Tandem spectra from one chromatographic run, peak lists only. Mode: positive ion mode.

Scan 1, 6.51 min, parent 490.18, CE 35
148.05 (100) / 309.97 (5)

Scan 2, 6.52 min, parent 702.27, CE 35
471.99 (100)

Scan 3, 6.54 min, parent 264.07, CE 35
228.04 (21) / 246.06 (100)

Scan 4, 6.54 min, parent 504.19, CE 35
144.20 (6) / 162.15 (100)

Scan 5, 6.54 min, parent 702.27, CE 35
588.31 (100)

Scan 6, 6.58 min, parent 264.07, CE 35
228.15 (23) / 246.13 (100)

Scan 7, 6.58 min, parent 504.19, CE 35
144.17 (5) / 162.21 (100)

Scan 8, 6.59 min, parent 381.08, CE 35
201.04 (15) / 219.09 (20) / 290.88 (4) / 311.95 (37) / 313.06 (100)

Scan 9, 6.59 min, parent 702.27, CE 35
397.10 (79) / 432.85 (38) / 435.10 (100) / 521.84 (94) / 587.56 (97) / 641.21 (52) / 684.57 (85)

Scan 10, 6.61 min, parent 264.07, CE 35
228.13 (21) / 246.03 (100)

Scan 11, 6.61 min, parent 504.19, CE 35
144.08 (6) / 162.19 (100)

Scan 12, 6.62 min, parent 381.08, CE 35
201.05 (7) / 218.98 (13) / 312.00 (26) / 312.96 (100)

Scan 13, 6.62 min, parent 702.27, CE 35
352.64 (20) / 419.25 (12) / 503.42 (48) / 521.91 (74) / 540.00 (100) / 610.46 (34) / 675.05 (23)

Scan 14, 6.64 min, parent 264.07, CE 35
200.14 (5) / 228.08 (23) / 246.03 (100)

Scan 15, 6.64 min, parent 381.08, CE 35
201.12 (11) / 219.06 (8) / 311.93 (27) / 313.03 (100)

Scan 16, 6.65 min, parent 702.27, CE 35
355.15 (21) / 372.03 (100) / 419.98 (24) / 485.96 (84) / 522.28 (18) / 539.93 (66) / 561.67 (18) / 633.58 (45) / 684.56 (15) / 685.43 (37)

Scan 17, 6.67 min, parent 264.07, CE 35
200.17 (4) / 228.02 (24) / 245.99 (100)

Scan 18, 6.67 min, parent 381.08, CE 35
201.07 (8) / 219.06 (11) / 311.92 (30) / 313.02 (100)

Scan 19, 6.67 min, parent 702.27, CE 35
340.53 (55) / 359.98 (43) / 451.17 (61) / 464.49 (20) / 471.20 (29) / 485.94 (70) / 540.27 (100) / 559.95 (10) / 632.28 (20) / 634.04 (14) / 660.52 (44) / 685.20 (11)

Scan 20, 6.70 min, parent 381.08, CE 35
201.11 (7) / 219.01 (7) / 311.94 (33) / 313.04 (100)

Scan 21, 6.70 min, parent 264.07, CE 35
200.13 (9) / 218.06 (4) / 228.07 (36) / 246.13 (100)

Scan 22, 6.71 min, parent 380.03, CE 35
311.89 (100)

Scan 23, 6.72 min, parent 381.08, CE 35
201.02 (6) / 219.17 (4) / 311.91 (27) / 313.00 (100)

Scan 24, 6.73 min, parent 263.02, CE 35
134.14 (13) / 148.15 (8) / 185.09 (11) / 203.14 (6) / 217.08 (12) / 226.99 (23) / 228.10 (11) / 245.10 (100) / 246.22 (4)

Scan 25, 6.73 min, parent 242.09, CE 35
110.20 (16) / 152.12 (17) / 156.14 (14) / 180.16 (35) / 188.98 (13) / 198.11 (83) / 206.95 (12) / 224.03 (100) / 224.85 (34)

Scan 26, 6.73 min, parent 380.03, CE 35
311.90 (100)

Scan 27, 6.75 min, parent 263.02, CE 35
130.22 (6) / 134.02 (12) / 147.21 (8) / 148.11 (4) / 185.14 (9) / 199.12 (5) / 202.99 (7) / 217.21 (12) / 227.07 (19) / 228.20 (11) / 244.98 (100) / 245.96 (4)

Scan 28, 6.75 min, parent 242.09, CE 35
110.20 (18) / 152.16 (21) / 156.11 (17) / 180.16 (43) / 189.06 (13) / 198.12 (100) / 206.91 (10) / 224.06 (96) / 225.00 (31)

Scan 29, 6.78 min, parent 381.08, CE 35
201.03 (5) / 219.10 (4) / 312.01 (34) / 313.03 (100)

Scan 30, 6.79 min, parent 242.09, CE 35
110.18 (16) / 152.20 (16) / 156.16 (17) / 180.17 (39) / 189.02 (14) / 198.06 (83) / 206.93 (11) / 224.08 (100) / 225.04 (37)

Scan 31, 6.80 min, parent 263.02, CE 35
129.45 (5) / 130.22 (9) / 134.23 (5) / 147.18 (10) / 148.11 (8) / 199.07 (8) / 203.17 (5) / 209.16 (5) / 217.04 (36) / 226.99 (22) / 228.11 (19) / 245.03 (100) / 245.99 (8)

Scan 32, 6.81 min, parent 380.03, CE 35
311.95 (100)

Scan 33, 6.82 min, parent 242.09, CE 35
110.10 (7) / 152.09 (12) / 156.18 (9) / 180.15 (24) / 188.94 (12) / 198.10 (54) / 206.92 (12) / 224.15 (100) / 225.10 (29)

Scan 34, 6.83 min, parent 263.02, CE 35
130.12 (13) / 134.18 (6) / 147.13 (11) / 148.16 (7) / 185.18 (5) / 199.12 (4) / 217.09 (34) / 227.12 (27) / 228.16 (19) / 245.09 (100)

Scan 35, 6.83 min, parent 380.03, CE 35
311.94 (100)

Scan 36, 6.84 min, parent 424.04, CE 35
179.33 (39) / 182.09 (42) / 225.06 (88) / 235.07 (48) / 252.24 (85) / 307.97 (100) / 324.43 (31) / 343.91 (56) / 349.76 (44) / 378.09 (74) / 388.10 (31) / 389.45 (32) / 406.08 (54) / 407.54 (59)

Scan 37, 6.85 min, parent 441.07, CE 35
179.06 (7) / 312.03 (66) / 325.24 (14) / 335.11 (14) / 343.82 (60) / 347.67 (8) / 350.19 (18) / 351.17 (17) / 377.25 (9) / 380.83 (19) / 394.71 (8) / 409.06 (15) / 411.00 (8) / 423.55 (100)

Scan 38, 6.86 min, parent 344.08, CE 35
118.12 (29) / 132.08 (6) / 182.06 (100) / 311.13 (14)

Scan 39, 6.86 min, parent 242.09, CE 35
110.18 (10) / 152.12 (10) / 156.12 (10) / 177.06 (5) / 180.19 (18) / 188.95 (13) / 198.13 (54) / 206.98 (10) / 224.10 (100) / 225.01 (30)

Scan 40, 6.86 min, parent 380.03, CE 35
311.94 (100)

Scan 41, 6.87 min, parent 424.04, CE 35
173.44 (12) / 181.88 (13) / 252.05 (37) / 266.22 (19) / 308.13 (27) / 312.02 (32) / 343.95 (100) / 406.42 (15) / 407.15 (21)

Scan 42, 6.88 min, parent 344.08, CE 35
118.08 (29) / 132.16 (6) / 182.12 (100) / 311.01 (15)

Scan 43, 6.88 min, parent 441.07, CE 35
179.11 (4) / 311.96 (7) / 343.88 (71) / 423.02 (34) / 423.69 (100)

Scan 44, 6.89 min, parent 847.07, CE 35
421.21 (13) / 422.41 (63) / 423.39 (100) / 510.16 (22) / 538.15 (41) / 671.42 (41) / 772.08 (90) / 827.89 (21) / 829.53 (23)

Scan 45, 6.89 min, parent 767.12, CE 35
305.07 (43) / 324.35 (19) / 329.87 (47) / 343.32 (41) / 344.09 (100) / 457.32 (12) / 474.77 (22) / 590.14 (42) / 612.53 (10)

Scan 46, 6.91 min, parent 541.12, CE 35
182.14 (11) / 343.40 (15) / 344.13 (44) / 423.32 (12) / 460.65 (100)

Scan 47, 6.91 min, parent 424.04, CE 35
179.32 (28) / 235.12 (64) / 302.28 (100) / 326.41 (80) / 327.10 (57) / 344.01 (84)

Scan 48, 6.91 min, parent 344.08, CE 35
118.13 (28) / 132.12 (8) / 150.11 (4) / 182.07 (100) / 311.11 (14) / 326.23 (8)

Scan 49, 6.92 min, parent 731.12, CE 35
291.26 (5) / 308.07 (100) / 340.85 (5) / 367.15 (8) / 414.25 (5) / 452.10 (8) / 496.19 (6) / 508.04 (7) / 567.87 (5) / 607.99 (7) / 614.38 (4) / 650.66 (61) / 710.04 (6) / 712.10 (7)

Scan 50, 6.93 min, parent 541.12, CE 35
181.98 (8) / 339.14 (13) / 344.04 (91) / 412.19 (6) / 423.64 (9) / 460.48 (100) / 461.31 (10) / 524.19 (14)

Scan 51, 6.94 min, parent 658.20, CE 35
385.32 (14) / 397.81 (58) / 448.01 (50) / 457.94 (23) / 468.23 (52) / 478.07 (100) / 495.82 (21) / 509.37 (12) / 561.39 (8) / 596.12 (40) / 615.30 (20) / 622.00 (44) / 640.29 (13)

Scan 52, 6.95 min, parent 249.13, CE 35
118.16 (100)

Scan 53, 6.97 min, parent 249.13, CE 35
118.15 (100)

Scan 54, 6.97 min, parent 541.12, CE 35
211.17 (10) / 258.80 (16) / 298.70 (8) / 308.56 (6) / 339.24 (5) / 343.93 (100) / 372.05 (5) / 378.95 (28) / 395.16 (9) / 398.11 (11) / 424.02 (8) / 443.58 (13) / 460.73 (78) / 462.45 (6)

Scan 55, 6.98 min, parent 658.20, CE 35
196.00 (7) / 238.17 (7) / 366.83 (9) / 398.23 (9) / 448.04 (11) / 466.28 (7) / 468.08 (8) / 477.87 (100) / 483.22 (17) / 495.94 (24) / 526.54 (13) / 583.41 (7) / 598.80 (7) / 622.31 (7)

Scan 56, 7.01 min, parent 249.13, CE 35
118.10 (100) / 173.10 (6)

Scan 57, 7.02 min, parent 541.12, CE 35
182.16 (11) / 210.13 (8) / 242.91 (13) / 275.32 (8) / 298.83 (15) / 339.19 (63) / 343.97 (97) / 363.13 (8) / 378.98 (14) / 418.31 (21) / 436.99 (9) / 460.32 (100) / 523.73 (16) / 525.85 (55)

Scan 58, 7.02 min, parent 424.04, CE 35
195.21 (27) / 258.94 (27) / 277.03 (81) / 277.93 (23) / 290.00 (49) / 292.99 (100) / 295.10 (89) / 307.02 (32) / 327.21 (13) / 331.35 (17) / 349.03 (16) / 356.10 (21) / 387.80 (14) / 405.66 (64)

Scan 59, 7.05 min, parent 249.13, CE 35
115.11 (5) / 118.12 (100) / 173.03 (13)

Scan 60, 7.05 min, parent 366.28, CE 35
161.95 (5) / 173.00 (8) / 179.23 (7) / 203.19 (4) / 204.12 (6) / 219.05 (4) / 237.14 (18) / 249.08 (100) / 305.68 (4) / 321.86 (11)

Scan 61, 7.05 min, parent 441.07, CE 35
179.13 (13) / 244.06 (11) / 289.49 (15) / 302.20 (22) / 307.02 (49) / 312.09 (19) / 343.08 (11) / 343.91 (38) / 366.07 (16) / 376.50 (19) / 377.18 (100) / 381.07 (17) / 423.06 (87) / 423.82 (45)

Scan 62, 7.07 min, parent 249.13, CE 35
115.04 (12) / 117.26 (7) / 118.21 (100) / 173.11 (35) / 231.03 (5)

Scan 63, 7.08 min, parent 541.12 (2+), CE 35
243.19 (15) / 344.02 (43) / 379.02 (25) / 406.73 (33) / 420.97 (17) / 458.83 (39) / 460.54 (100) / 499.02 (14) / 523.32 (62) / 556.19 (51) / 583.18 (16) / 736.19 (60) / 736.93 (79) / 781.77 (19)

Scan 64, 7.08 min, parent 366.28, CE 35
173.08 (5) / 204.09 (12) / 219.09 (7) / 237.07 (9) / 248.57 (7) / 249.17 (100) / 349.02 (4)

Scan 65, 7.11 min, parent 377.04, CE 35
307.98 (31) / 309.01 (100)

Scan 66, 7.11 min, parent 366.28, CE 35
203.19 (10) / 204.23 (12) / 237.15 (14) / 249.12 (100) / 321.95 (11) / 348.15 (11)

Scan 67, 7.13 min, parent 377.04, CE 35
307.97 (31) / 308.95 (100)

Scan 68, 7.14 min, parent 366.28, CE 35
173.18 (5) / 204.23 (7) / 220.24 (7) / 237.13 (13) / 248.97 (100) / 291.15 (5) / 348.08 (6)

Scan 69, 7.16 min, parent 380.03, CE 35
311.93 (100)

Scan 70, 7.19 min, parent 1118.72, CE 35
877.80 (15) / 1023.52 (100) / 1079.30 (25)

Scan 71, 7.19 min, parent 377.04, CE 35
308.00 (29) / 309.00 (100)

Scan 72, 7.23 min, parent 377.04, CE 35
307.98 (29) / 308.98 (100)

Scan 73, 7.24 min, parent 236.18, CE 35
86.13 (100) / 87.17 (55)

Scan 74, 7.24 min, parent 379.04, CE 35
310.04 (40) / 310.98 (100)

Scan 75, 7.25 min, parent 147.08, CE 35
130.06 (100)

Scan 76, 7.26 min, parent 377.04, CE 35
308.03 (35) / 309.00 (100)

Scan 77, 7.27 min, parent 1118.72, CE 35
649.13 (16) / 667.26 (30) / 1101.29 (100)

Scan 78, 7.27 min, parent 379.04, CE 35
310.07 (38) / 311.00 (100)

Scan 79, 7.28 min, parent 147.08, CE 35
130.10 (100)

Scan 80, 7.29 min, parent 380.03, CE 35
311.43 (12) / 312.03 (100)

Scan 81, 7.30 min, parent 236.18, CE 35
86.18 (100) / 87.15 (59)

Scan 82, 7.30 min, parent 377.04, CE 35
307.99 (32) / 308.97 (100)

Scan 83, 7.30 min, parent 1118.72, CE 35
682.29 (30) / 1020.09 (23) / 1030.28 (69) / 1086.56 (92) / 1103.94 (100)

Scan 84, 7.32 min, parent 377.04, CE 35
308.01 (31) / 309.01 (100)

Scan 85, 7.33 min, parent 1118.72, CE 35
346.12 (96) / 681.26 (100) / 1090.12 (68)

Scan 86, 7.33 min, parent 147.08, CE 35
130.07 (100)

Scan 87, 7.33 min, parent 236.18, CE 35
86.15 (100) / 87.19 (57)

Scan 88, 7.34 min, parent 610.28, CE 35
195.13 (15) / 236.21 (8) / 365.21 (12) / 366.25 (5) / 368.21 (8) / 397.22 (100) / 398.22 (31) / 436.11 (15) / 448.21 (99) / 449.22 (28) / 577.30 (23) / 578.38 (10)

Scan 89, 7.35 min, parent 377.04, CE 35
308.13 (39) / 309.03 (100)

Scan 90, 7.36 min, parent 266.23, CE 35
138.04 (6) / 166.07 (16) / 167.05 (12) / 173.99 (12) / 175.68 (6) / 202.00 (62) / 220.03 (5) / 238.04 (100) / 248.16 (17) / 249.10 (62) / 249.94 (10) / 251.07 (25)

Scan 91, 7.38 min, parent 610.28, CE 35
195.10 (17) / 236.24 (7) / 365.30 (12) / 366.30 (6) / 368.22 (11) / 397.25 (93) / 398.32 (35) / 436.20 (13) / 448.19 (100) / 449.20 (32) / 577.25 (25) / 578.26 (12)
